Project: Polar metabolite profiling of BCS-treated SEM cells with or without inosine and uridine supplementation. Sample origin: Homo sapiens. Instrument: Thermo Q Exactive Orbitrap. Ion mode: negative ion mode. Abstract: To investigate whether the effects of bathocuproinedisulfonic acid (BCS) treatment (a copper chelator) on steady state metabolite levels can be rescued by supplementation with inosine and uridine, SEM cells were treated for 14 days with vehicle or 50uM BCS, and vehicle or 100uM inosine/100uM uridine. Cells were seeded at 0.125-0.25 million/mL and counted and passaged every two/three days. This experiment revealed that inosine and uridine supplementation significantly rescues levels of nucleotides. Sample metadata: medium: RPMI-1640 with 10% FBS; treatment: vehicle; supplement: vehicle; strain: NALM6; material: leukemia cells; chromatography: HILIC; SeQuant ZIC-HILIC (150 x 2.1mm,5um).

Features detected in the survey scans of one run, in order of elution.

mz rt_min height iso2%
163.080 7.11 4.3e5 -
128.984 7.11 4.0e5 -
85.010 7.11 3.2e5 -
86.025 7.11 3.0e5 -
185.010 7.11 3.0e5 -
135.021 7.11 2.9e5 -
175.014 7.11 2.0e5 -
276.041 7.11 1.9e5 -
190.041 7.11 1.7e5 -
139.024 7.11 1.6e5 -
135.047 7.11 1.5e5 -
112.014 7.11 1.0e5 -
181.073 7.13 1.1e6 -
122.026 7.13 4.0e5 -
214.986 7.13 2.4e5 -
170.011 7.13 2.4e5 -
162.972 7.13 2.2e5 -
367.974 7.13 2.0e5 -
95.980 7.13 1.9e5 -
116.073 7.13 1.1e5 -
100.987 7.15 1.7e5 -
144.032 7.15 1.2e5 -
136.037 7.15 9.9e4 -
80.965 7.17 1.4e6 -
96.977 7.17 1.3e5 -
343.052 7.19 9.1e5 -
141.021 7.19 3.1e5 -
341.975 7.19 3.1e5 -
202.036 7.19 1.8e5 -
331.067 7.19 1.7e5 -
379.007 7.19 1.7e5 -
166.055 7.21 3.6e5 -
391.069 7.21 3.3e5 -
379.088 7.21 2.4e5 -
223.046 7.21 1.7e5 -
131.000 7.21 1.6e5 -
291.008 7.21 1.5e5 -
171.140 7.21 1.5e5 -
284.268 7.21 1.1e5 -
362.053 7.22 4.6e5 -
378.048 7.22 4.4e5 -
160.026 7.22 4.3e5 -
76.970 7.22 3.5e5 -
275.002 7.22 2.6e5 -
363.094 7.22 1.8e5 -
393.982 7.22 1.6e5 -
303.974 7.22 1.4e5 -
422.003 7.22 1.2e5 -
310.998 7.22 9.3e4 -
281.051 7.24 1.4e6 -
100.040 7.24 4.1e5 -
189.022 7.24 3.5e5 -
295.885 7.24 3.3e5 -
305.032 7.24 3.2e5 -
367.998 7.24 2.3e5 -
134.991 7.24 2.0e5 -
302.052 7.24 1.7e5 -
330.021 7.24 1.6e5 -
297.883 7.24 1.4e5 -
199.171 7.24 1.4e5 -
361.022 7.24 1.2e5 -
344.056 7.24 1.1e5 -
140.000 7.24 1.1e5 -
331.029 7.26 4.1e5 -
114.021 7.26 2.5e5 -
123.903 7.26 2.0e5 -
313.018 7.26 2.0e5 -
118.016 7.26 1.9e5 -
198.987 7.26 1.7e5 -
207.052 7.26 1.3e5 -
165.038 7.26 1.2e5 -
111.021 7.26 1.1e5 -
375.998 7.28 3.6e5 -
367.033 7.28 2.9e5 -
85.004 7.28 2.3e5 -
140.037 7.28 1.4e5 -
139.995 7.28 1.3e5 -
323.043 7.30 1.4e6 -
318.064 7.30 1.8e5 -
397.043 7.30 1.8e5 -
497.024 7.30 1.7e5 -
239.004 7.30 1.5e5 -
380.052 7.32 6.5e5 -
333.027 7.32 4.1e5 -
144.967 7.32 3.7e5 -
540.985 7.32 1.8e5 -
129.032 7.32 1.7e5 -
266.998 7.32 1.5e5 -
336.327 7.32 1.3e5 -
390.073 7.32 1.0e5 -
350.042 7.34 7.4e5 -
382.052 7.34 3.3e5 -
421.043 7.34 2.5e5 -
126.021 7.34 2.5e5 -
112.014 7.34 1.5e5 -
380.038 7.34 1.1e5 -
340.204 7.36 1.6e5 -
288.976 7.36 1.4e5 -
101.061 7.36 9.3e4 -
238.979 7.38 1.4e5 -
